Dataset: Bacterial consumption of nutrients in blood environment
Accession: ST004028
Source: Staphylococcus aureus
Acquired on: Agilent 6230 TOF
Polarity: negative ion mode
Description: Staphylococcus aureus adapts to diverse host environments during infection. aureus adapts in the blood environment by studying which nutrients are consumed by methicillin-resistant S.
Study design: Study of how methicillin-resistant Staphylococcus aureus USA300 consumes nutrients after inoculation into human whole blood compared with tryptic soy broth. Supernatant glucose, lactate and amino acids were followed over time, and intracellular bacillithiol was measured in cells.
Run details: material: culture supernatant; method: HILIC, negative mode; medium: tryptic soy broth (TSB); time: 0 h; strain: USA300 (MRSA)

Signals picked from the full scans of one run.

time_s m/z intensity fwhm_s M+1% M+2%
28 239.084 6.5e3 4 - -
35 1037.978 7.5e3 22 - -
45 293.047 4.8e4 4 - -
45 231.030 4.2e4 5 - -
45 210.935 4.1e4 5 - -
45 377.069 3.7e4 4 - -
45 309.043 3.5e4 5 - -
45 114.933 1.7e4 7 - -
45 277.018 1.6e4 5 - -
45 1138.018 9.2e3 4 - -
46 226.016 5.3e4 6 - -
46 158.923 5.1e4 6 - -
46 201.021 4.9e4 5 - -
46 1108.009 4.3e4 6 31 33
46 1158.986 3.4e4 11 32 20
46 172.990 3.2e4 6 - -
46 402.939 2.9e4 8 - -
46 291.068 2.3e4 6 - -
46 154.976 1.7e4 14 - -
46 192.962 1.5e4 5 - -
46 503.037 1.5e4 5 - -
46 383.057 1.4e4 6 - -
46 212.001 1.3e4 7 - -
46 265.146 1.2e4 7 - -
46 160.918 1.0e4 6 - -
46 363.035 9.4e3 7 - -
46 243.066 9.4e3 5 - -
46 1124.004 8.7e3 5 - -
46 252.879 8.1e3 4 - -
46 337.036 7.5e3 7 - -
46 505.035 7.3e3 7 - -
47 268.943 4.5e4 6 - -
47 184.957 4.2e4 7 - -
47 252.946 4.2e4 6 - -
47 518.089 4.0e4 6 27 15
47 276.894 1.7e4 3 - -
47 349.874 1.5e4 7 - -
47 211.930 1.4e4 5 - -
47 298.040 1.4e4 5 - -
47 423.853 1.4e4 8 - -
47 550.114 1.2e4 6 - -
47 387.927 1.2e4 5 - -
47 270.975 1.1e4 8 - -
47 449.067 1.0e4 5 - -
47 425.852 9.7e3 8 - -
47 415.081 9.3e3 4 - -
47 184.910 9.1e3 6 - -
47 216.929 8.6e3 5 - -
47 384.060 7.3e3 7 - -
47 394.002 6.9e3 7 - -
48 170.942 4.7e4 9 - -
48 637.146 3.6e4 7 32 15
48 79.957 2.9e4 8 - -
48 286.004 2.1e4 9 - -
48 335.938 1.1e4 4 - -
48 1003.954 8.5e3 10 - -
48 627.106 6.6e3 8 - -
49 84.951 5.7e4 7 - -
49 107.992 4.6e4 15 - -
49 62.987 4.1e4 12 - -
49 289.947 3.7e4 9 9 -
49 153.018 3.2e4 8 - -
49 424.084 2.7e4 11 - -
49 270.749 2.1e4 5 - -
49 161.912 2.0e4 9 - -
49 268.751 1.9e4 4 - -
49 214.968 1.6e4 10 - -
49 290.068 1.2e4 9 - -
49 182.024 1.0e4 15 - -
49 409.977 8.9e3 14 - -
49 458.064 8.5e3 7 - -
49 401.784 6.8e3 9 - -
50 110.960 4.0e4 10 - -
50 232.976 2.3e4 7 - -
50 239.759 2.0e4 11 - -
50 300.013 1.7e4 7 - -
50 303.885 1.5e4 10 - -
50 301.887 1.5e4 9 - -
50 303.680 1.5e4 9 - -
50 469.800 1.5e4 6 - -
50 301.681 1.4e4 10 - -
50 445.732 1.4e4 6 - -
50 245.758 1.2e4 7 - -
50 285.706 1.0e4 6 - -
50 125.982 9.3e3 10 - -
50 467.802 9.1e3 6 - -
50 359.018 8.6e3 7 - -
50 442.043 8.3e3 11 - -
50 254.802 7.8e3 9 - -
50 373.034 7.8e3 4 - -
50 421.932 7.7e3 7 - -
50 665.142 7.7e3 7 - -
50 1021.619 7.7e3 11 - -
50 61.439 6.5e3 11 - -
51 241.758 4.0e4 10 - -
51 243.757 3.3e4 9 - -
51 141.917 2.7e4 12 - -
51 143.911 2.2e4 9 - -
51 200.953 2.0e4 10 - -
51 410.068 1.1e4 12 - -
51 305.678 9.0e3 9 - -
51 378.924 8.0e3 9 - -
51 284.991 7.8e3 7 - -
51 445.895 7.7e3 9 - -
51 287.704 7.6e3 6 - -
51 198.815 6.8e3 15 - -
51 343.001 6.8e3 9 - -
52 229.963 2.6e4 9 - -
52 226.759 1.9e4 11 - -
52 263.067 1.7e4 7 - -
52 329.012 1.7e4 12 - -
52 356.999 1.1e4 10 - -
52 1099.840 1.0e4 9 36 92
52 314.997 9.4e3 10 - -
52 539.114 9.3e3 11 - -
52 252.999 8.2e3 8 - -
52 329.989 8.0e3 9 - -
52 168.976 6.5e3 4 - -
53 220.766 4.7e4 11 - -
53 287.985 3.2e4 13 - -
53 279.017 2.8e4 15 - -
53 525.131 1.9e4 15 29 -
53 274.992 1.5e4 9 - -
53 344.010 1.4e4 13 - -
53 313.004 1.2e4 5 - -
53 208.996 1.2e4 11 - -
53 299.002 7.7e3 7 - -
53 430.056 7.3e3 12 - -
54 317.996 1.1e4 7 - -
54 440.046 6.8e3 10 - -
55 332.011 2.9e4 16 - -
55 398.032 2.1e4 15 - -
55 393.995 7.3e3 8 - -
55 198.976 7.0e3 9 - -
56 259.729 1.9e4 14 - -
56 257.732 1.9e4 14 - -
56 218.788 9.7e3 13 - -
56 261.728 8.7e3 13 - -
56 216.791 7.2e3 12 - -
57 255.735 7.1e3 13 - -
58 999.920 3.0e4 13 26 99
59 671.265 1.3e4 5 - -
60 423.325 2.7e4 5 36 -
61 207.810 5.2e4 6 - -
61 211.801 3.9e4 5 - -
61 213.784 3.6e4 9 - -
61 224.019 3.4e4 10 - -
61 215.780 2.8e4 9 - -
61 388.154 2.8e4 4 - -
61 364.020 1.5e4 12 - -
61 264.950 1.5e4 7 - -
61 382.038 1.2e4 13 - -
61 303.989 1.2e4 4 - -
61 217.778 7.8e3 9 - -
61 150.886 7.3e3 7 - -
61 248.034 7.1e3 10 - -
61 468.082 6.9e3 4 - -
62 167.835 4.4e4 7 - -
62 409.023 4.1e4 4 - -
62 194.997 4.0e4 19 - -
62 96.969 3.5e4 6 - -
62 171.831 3.3e4 7 - -
62 92.927 3.1e4 12 - -
62 234.990 2.7e4 9 - -
62 173.839 2.6e4 9 - -
62 140.931 2.3e4 19 - -
62 411.021 2.2e4 4 - -
62 257.131 2.2e4 4 - -
62 94.924 2.2e4 12 - -
62 240.998 2.0e4 8 - -
62 71.013 2.0e4 6 - -
62 363.027 1.9e4 17 - -
62 225.008 1.8e4 9 - -
62 295.050 1.6e4 4 - -
62 212.019 1.5e4 8 - -
62 112.038 1.3e4 7 - -
62 98.966 1.1e4 4 - -
62 571.496 1.1e4 7 - -
62 495.301 1.1e4 6 - -
62 170.847 9.7e3 5 - -
62 208.933 8.7e3 5 - -
62 152.882 7.0e3 8 - -
62 162.838 7.0e3 6 - -
63 456.169 3.4e4 4 - -
63 454.169 3.2e4 4 - -
63 293.172 3.2e4 5 - -
63 175.838 1.9e4 8 - -
63 191.004 1.5e4 6 - -
63 264.008 1.2e4 8 - -
63 137.967 1.1e4 9 - -
63 141.923 1.0e4 12 - -
63 204.977 8.8e3 7 - -
63 160.841 6.5e3 8 - -
64 294.164 3.3e4 4 - -
64 193.085 3.2e4 4 - -
64 229.059 2.0e4 4 - -
64 149.024 1.3e4 8 - -
65 577.120 4.9e4 4 - -
65 137.023 4.5e4 3 - -
65 383.139 4.0e4 6 - -
65 405.164 4.0e4 4 - -
65 93.034 3.5e4 5 - -
65 336.126 2.1e4 8 - -
65 358.078 1.7e4 9 - -
65 350.097 1.3e4 7 - -
65 150.019 1.2e4 4 - -
66 607.132 5.0e4 4 - -
66 637.143 3.5e4 4 - -
66 296.073 3.4e4 8 - -
66 369.120 3.3e4 4 - -
66 305.089 2.8e4 6 - -
66 179.033 2.1e4 4 - -
66 399.132 2.1e4 5 - -
67 288.107 5.7e4 7 - -
67 188.034 5.1e4 5 - -
67 151.038 4.6e4 4 - -
67 121.028 4.5e4 5 - -
67 186.075 4.4e4 4 - -
67 222.050 4.1e4 4 - -
67 171.063 2.3e4 7 - -
67 389.144 1.9e4 10 - -
67 287.089 1.3e4 6 - -
68 306.095 5.4e4 5 - -
68 220.028 4.4e4 6 - -
68 252.050 4.2e4 5 - -
68 428.197 3.7e4 4 - -
68 204.061 3.7e4 4 - -
68 286.079 3.2e4 4 - -
68 291.997 2.7e4 8 - -
68 505.154 2.7e4 14 - -
68 309.105 2.0e4 4 - -
68 234.997 2.0e4 5 - -
68 365.204 1.9e4 6 - -
68 466.161 1.9e4 6 - -
68 225.016 1.6e4 7 - -
68 276.071 1.6e4 6 - -
68 552.195 1.5e4 6 - -
68 474.189 1.4e4 5 - -
68 100.003 1.3e4 4 - -
68 520.177 1.2e4 8 - -
68 291.054 1.2e4 10 - -
68 386.124 1.0e4 4 - -
69 181.048 5.2e4 4 - -
69 464.165 3.6e4 4 - -
69 254.065 3.4e4 3 - -
69 180.980 3.4e4 24 - -
69 397.048 3.3e4 4 - -
69 182.997 2.6e4 22 - -
69 213.009 2.3e4 17 - -
69 486.201 2.0e4 6 - -
69 457.169 1.5e4 7 - -
69 285.052 1.4e4 4 - -
69 130.020 1.1e4 6 - -
69 959.982 7.5e3 32 - -
70 491.153 4.7e4 4 - -
70 452.101 4.4e4 4 - -
70 481.149 4.3e4 5 - -
70 142.992 4.2e4 5 - -
70 523.127 4.1e4 3 - -
70 232.115 3.3e4 4 - -
70 348.097 3.2e4 8 - -
70 101.023 2.5e4 5 - -
70 261.031 2.2e4 4 - -
70 405.148 2.0e4 4 - -
70 538.167 2.0e4 6 - -
70 532.202 1.9e4 4 - -
70 441.115 1.8e4 5 - -
70 582.191 1.8e4 8 - -
70 546.200 1.4e4 5 - -
70 158.042 1.2e4 5 - -
70 433.142 1.1e4 12 - -
70 137.969 1.1e4 15 - -
70 247.051 9.7e3 8 - -
71 419.131 5.4e4 6 - -
71 1024.005 4.3e4 4 - -
71 529.130 3.8e4 3 - -
71 617.231 3.6e4 6 38 35
71 431.087 3.1e4 4 - -
71 518.194 1.8e4 7 - -
71 354.098 1.2e4 4 - -
72 158.080 4.1e4 4 - -
73 172.096 2.8e4 4 - -
73 327.998 2.7e4 4 - -
73 619.038 2.5e4 6 - -
73 547.172 1.5e4 6 - -
73 57.035 1.4e4 9 - -
73 421.004 1.3e4 6 - -
74 630.141 5.0e4 8 28 -
74 345.963 3.2e4 10 21 -
74 290.943 2.3e4 4 - -
74 130.998 1.8e4 10 - -
74 144.062 1.3e4 8 - -
76 207.003 5.5e4 6 - -
76 672.236 4.1e4 4 37 -
76 350.093 3.1e4 4 - -
76 1010.026 3.1e4 8 - -
76 1107.047 2.7e4 8 - -
76 320.064 1.8e4 4 - -
76 424.160 1.6e4 3 - -
76 173.090 1.4e4 7 - -
76 624.149 1.0e4 7 - -
76 533.191 8.0e3 7 - -
77 213.014 5.6e4 6 - -
77 197.806 5.3e4 6 - -
77 185.043 5.0e4 8 - -
77 169.021 4.4e4 7 - -
77 257.034 4.0e4 4 - -
77 195.809 4.0e4 6 - -
77 375.140 3.7e4 10 - -
77 434.141 3.5e4 11 - -
77 239.988 2.9e4 4 - -
77 197.018 2.7e4 11 - -
77 246.062 2.6e4 7 - -
77 138.860 2.6e4 4 - -
77 152.989 2.1e4 5 - -
77 71.014 2.1e4 6 - -
77 635.205 1.9e4 7 42 -
77 222.017 1.7e4 9 - -
77 768.339 1.7e4 10 51 -
77 226.037 1.7e4 4 - -
77 215.013 1.6e4 8 - -
77 1053.872 1.6e4 5 - -
77 149.996 1.5e4 7 - -
77 142.049 1.5e4 10 - -
77 153.029 1.5e4 5 - -
77 287.091 1.3e4 15 - -
77 347.031 1.3e4 6 - -
77 219.009 1.2e4 8 - -
77 860.311 1.1e4 11 54 -
77 201.047 1.1e4 5 - -
77 225.888 1.1e4 6 - -
77 199.024 8.7e3 10 - -
77 664.262 8.1e3 8 - -
77 882.291 7.9e3 6 - -
77 214.026 7.5e3 9 - -
77 151.005 6.7e3 6 - -
77 491.179 6.6e3 4 - -
77 407.133 6.5e3 12 - -
78 289.038 4.8e4 7 - -
78 331.146 2.5e4 6 - -
78 142.992 2.2e4 4 - -
78 691.232 1.9e4 7 42 -
78 72.993 1.7e4 9 - -
78 171.018 1.7e4 7 - -
78 75.009 1.5e4 9 - -
78 196.036 1.3e4 13 - -
78 183.037 1.2e4 9 - -
78 225.008 1.2e4 5 - -
78 230.045 1.2e4 7 - -
78 562.189 1.2e4 11 - -
78 116.034 1.1e4 8 - -
78 1054.014 8.3e3 8 - -
78 137.981 7.7e3 4 - -
78 813.258 6.9e3 11 - -
79 199.968 5.7e4 6 - -
79 163.024 3.8e4 12 - -
79 231.038 3.2e4 5 - -
79 619.210 2.2e4 7 39 -
79 253.089 1.9e4 4 - -
79 220.075 1.7e4 7 - -
79 548.176 1.5e4 8 38 -
79 713.215 1.1e4 4 - -
79 916.341 8.7e3 10 74 -
79 339.198 8.0e3 11 - -
79 734.279 7.9e3 14 - -
79 787.296 7.7e3 10 - -
79 802.310 7.6e3 10 - -
79 544.186 6.6e3 8 - -
79 570.168 6.6e3 6 - -
79 308.075 6.6e3 6 - -
80 130.047 3.0e4 9 - -
80 239.075 2.6e4 8 - -
80 189.950 2.4e4 9 - -
80 219.065 1.5e4 5 - -
80 401.057 1.5e4 4 - -
80 317.116 1.4e4 8 - -
80 303.079 1.4e4 5 - -
80 206.062 1.3e4 7 - -
80 361.148 1.2e4 4 - -
80 773.284 9.0e3 12 - -
80 116.925 8.5e3 14 - -
80 633.243 8.1e3 9 - -
80 844.317 7.4e3 7 - -
81 203.021 4.6e4 5 - -
81 306.079 1.9e4 7 - -
81 149.007 1.5e4 12 - -
81 160.023 1.3e4 10 - -
81 168.021 1.1e4 8 - -
81 651.187 9.7e3 6 - -
81 429.154 8.6e3 9 - -
82 500.206 3.0e4 13 - -
82 715.278 2.1e4 13 - -
82 733.288 2.0e4 22 - -
82 345.097 1.3e4 16 - -
82 333.119 1.2e4 5 - -
82 716.272 7.8e3 9 - -
82 441.116 6.3e3 9 - -
83 774.329 5.3e4 11 47 -
83 392.128 3.2e4 9 - -
83 501.198 3.2e4 10 - -
